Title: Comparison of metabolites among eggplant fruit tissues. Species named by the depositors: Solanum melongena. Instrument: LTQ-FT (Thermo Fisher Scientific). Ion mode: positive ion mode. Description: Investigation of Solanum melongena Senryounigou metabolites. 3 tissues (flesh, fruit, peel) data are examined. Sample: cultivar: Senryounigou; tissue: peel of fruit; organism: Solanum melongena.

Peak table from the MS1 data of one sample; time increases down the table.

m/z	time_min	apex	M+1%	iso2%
306.742	43.76	8.3e2	-	-
1134.748	43.81	3.1e3	-	-
478.293	43.81	2.9e3	-	-
693.449	43.85	9.4e2	-	-
740.540	43.85	5.9e2	-	-
1118.576	43.85	4.7e2	-	-
1120.813	43.90	5.4e2	-	-
758.569	43.95	1.2e3	-	-
1118.647	43.99	1.2e3	-	-
1101.642	43.99	1.0e3	-	-
338.346	43.99	9.2e2	-	-
1103.756	43.99	5.7e2	-	-
304.634	44.04	1.0e3	-	-
378.046	44.04	8.5e2	-	-
377.045	44.04	8.0e2	-	-
955.641	44.04	6.6e2	-	-
540.927	44.04	5.1e2	-	-
573.487	44.09	7.7e2	-	-
1139.521	44.09	7.2e2	-	-
609.320	44.09	5.5e2	-	-
721.481	44.13	3.9e3	-	-
339.345	44.13	1.2e3	-	-
379.030	44.13	7.5e2	-	-
338.349	44.13	7.3e2	-	-
685.420	44.13	5.7e2	-	-
744.491	44.13	5.1e2	-	-
1124.817	44.18	7.6e2	-	-
338.333	44.18	6.9e2	-	-
235.169	44.18	6.1e2	-	-
378.016	44.23	1.9e3	-	-
810.439	44.23	1.3e3	-	-
739.511	44.23	1.0e3	-	-
378.044	44.23	8.3e2	-	-
810.393	44.23	7.8e2	84	-
1132.659	44.23	7.6e2	-	-
377.034	44.23	6.1e2	-	-
378.011	44.23	5.3e2	-	-
687.496	44.27	1.8e3	-	-
842.562	44.27	1.5e3	-	-
713.512	44.27	8.7e2	-	-
686.452	44.27	7.2e2	-	-
506.316	44.27	6.7e2	-	-
380.018	44.27	5.2e2	-	-
900.532	44.32	1.2e3	-	-
380.026	44.32	1.0e3	-	-
405.197	44.32	5.4e2	-	-
811.369	44.32	4.7e2	-	-
338.334	44.38	8.6e2	-	-
376.052	44.38	8.0e2	-	-
1125.741	44.38	7.1e2	-	-
378.016	44.47	1.8e3	-	-
762.529	44.47	1.4e3	-	-
470.357	44.47	8.1e2	-	-
1141.710	44.47	7.5e2	-	-
702.473	44.47	5.6e2	-	-
1123.707	44.52	3.9e3	-	-
1133.659	44.52	9.0e2	-	-
1119.602	44.52	7.2e2	-	-
188.018	44.52	7.0e2	-	-
1139.782	44.52	6.7e2	-	-
858.560	44.57	1.2e3	-	-
776.233	44.57	1.2e3	-	-
728.523	44.57	9.4e2	-	-
1123.817	44.57	9.4e2	-	-
1135.752	44.57	8.8e2	-	-
834.522	44.57	8.7e2	-	-
1101.825	44.57	7.8e2	-	-
376.053	44.57	6.6e2	-	-
811.444	44.57	6.6e2	-	-
189.015	44.57	5.6e2	-	-
810.350	44.61	7.8e2	-	-
249.206	44.61	7.8e2	-	-
1141.750	44.61	7.4e2	-	-
569.818	44.61	6.4e2	-	-
625.259	44.61	5.1e2	-	-
1120.697	44.66	1.2e3	-	-
573.488	44.66	1.0e3	-	-
559.344	44.66	7.2e2	-	-
958.648	44.71	1.2e3	-	-
339.345	44.71	1.0e3	-	-
540.613	44.76	3.1e3	-	-
1139.568	44.76	1.3e3	-	-
551.358	44.76	5.9e2	-	-
378.016	44.80	1.9e3	-	-
376.019	44.80	1.6e3	-	-
1133.709	44.80	1.5e3	49	-
468.308	44.80	1.4e3	-	-
724.463	44.80	5.0e2	-	-
810.328	44.85	1.0e3	-	-
1119.631	44.85	6.3e2	-	-
707.432	44.90	8.6e2	-	-
540.960	44.90	5.1e2	-	-
811.920	44.95	1.7e3	-	-
609.267	44.95	1.5e3	-	-
189.015	44.95	6.6e2	-	-
1139.483	44.95	5.7e2	-	-
377.041	44.99	1.8e3	-	-
1124.821	44.99	7.8e2	-	-
686.519	44.99	7.2e2	-	-
540.593	44.99	6.7e2	-	-
1133.654	44.99	6.5e2	-	-
378.039	45.04	2.8e3	23	-
728.523	45.04	8.3e2	-	-
1125.603	45.04	4.2e2	-	-
609.242	45.09	8.1e2	-	-
236.179	45.09	5.9e2	-	-
1102.834	45.09	5.8e2	-	-
1118.903	45.09	4.4e2	-	-
378.050	45.13	7.7e2	-	-
708.433	45.13	6.2e2	-	-
1118.648	45.18	9.3e2	-	-
1135.750	45.18	9.2e2	-	-
1126.687	45.18	9.0e2	-	-
117.589	45.18	7.1e2	-	-
810.830	45.18	5.5e2	-	-
379.038	45.23	2.9e3	-	-
1123.762	45.23	1.5e3	69	-
552.354	45.23	1.1e3	-	-
380.012	45.23	5.0e2	-	-
708.468	45.27	2.0e3	-	-
780.553	45.27	1.4e3	-	-
1120.755	45.27	1.2e3	-	-
725.495	45.27	1.0e3	-	-
721.463	45.27	6.8e2	-	-
377.041	45.37	1.5e3	-	-
740.459	45.37	1.4e3	44	-
1132.790	45.37	1.4e3	-	-
810.393	45.37	8.4e2	-	-
1118.776	45.42	1.9e3	-	-
382.029	45.42	9.2e2	-	-
811.443	45.42	6.9e2	-	-
117.589	45.42	6.5e2	-	-
1125.514	45.42	6.0e2	-	-
1002.603	45.46	1.0e3	-	-
188.018	45.46	6.3e2	-	-
1123.783	45.51	1.1e3	-	-
376.010	45.51	7.7e2	-	-
1120.781	45.51	5.0e2	-	-
610.260	45.55	8.8e2	-	-
377.044	45.55	6.8e2	-	-
540.926	45.55	5.8e2	-	-
702.436	45.55	4.2e2	-	-
236.184	45.60	2.6e3	-	-
1125.629	45.60	6.6e2	-	-
707.432	45.60	4.7e2	-	-
1141.617	45.65	1.2e3	-	-
1118.629	45.65	1.2e3	-	-
1121.730	45.65	9.7e2	-	-
810.851	45.65	7.4e2	-	-
559.343	45.70	7.3e2	-	-
235.189	45.70	6.3e2	-	-
1124.596	45.74	1.2e3	-	-
685.448	45.74	6.7e2	-	-
1119.553	45.74	6.3e2	-	-
376.019	45.79	1.5e3	-	-
986.607	45.79	1.1e3	-	-
1119.655	45.79	8.7e2	-	-
379.030	45.79	6.5e2	-	-
872.604	45.79	6.1e2	-	-
1125.711	45.84	1.2e3	-	-
1494.485	45.84	1.0e3	-	-
1119.633	45.84	9.2e2	-	-
810.460	45.88	1.1e3	-	-
1132.656	45.88	1.1e3	-	-
304.641	45.88	1.0e3	-	-
685.499	45.88	5.5e2	-	-
1132.569	45.93	7.9e2	-	-
810.894	45.93	6.2e2	-	-
1102.641	45.98	7.7e2	-	-
1123.474	45.98	6.5e2	-	-
1124.825	45.98	6.1e2	-	-
378.038	46.02	2.5e3	-	-
1124.709	46.02	2.4e3	-	-
1133.710	46.02	1.6e3	-	-
753.553	46.02	1.2e3	-	-
610.260	46.02	8.0e2	-	-
932.630	46.07	1.9e3	64	-
309.998	46.07	8.8e2	-	-
541.281	46.12	2.2e3	-	-
378.016	46.12	2.1e3	-	-
376.019	46.12	1.7e3	-	-
626.279	46.12	9.1e2	-	-
1132.613	46.12	7.7e2	-	-
625.291	46.12	7.5e2	-	-
378.007	46.12	7.1e2	-	-
1132.872	46.12	6.0e2	-	-
1104.707	46.17	1.1e3	-	-
117.589	46.21	7.8e2	-	-
872.628	46.21	5.8e2	-	-
1139.786	46.21	5.7e2	-	-
609.267	46.26	1.3e3	-	-
727.510	46.26	9.2e2	-	-
699.596	46.26	8.3e2	-	-
754.555	46.26	7.7e2	-	-
379.038	46.31	2.8e3	-	-
540.927	46.31	5.6e2	-	-
1118.600	46.36	7.8e2	-	-
721.446	46.36	7.4e2	-	-
591.505	46.36	6.2e2	-	-
379.031	46.36	5.6e2	-	-
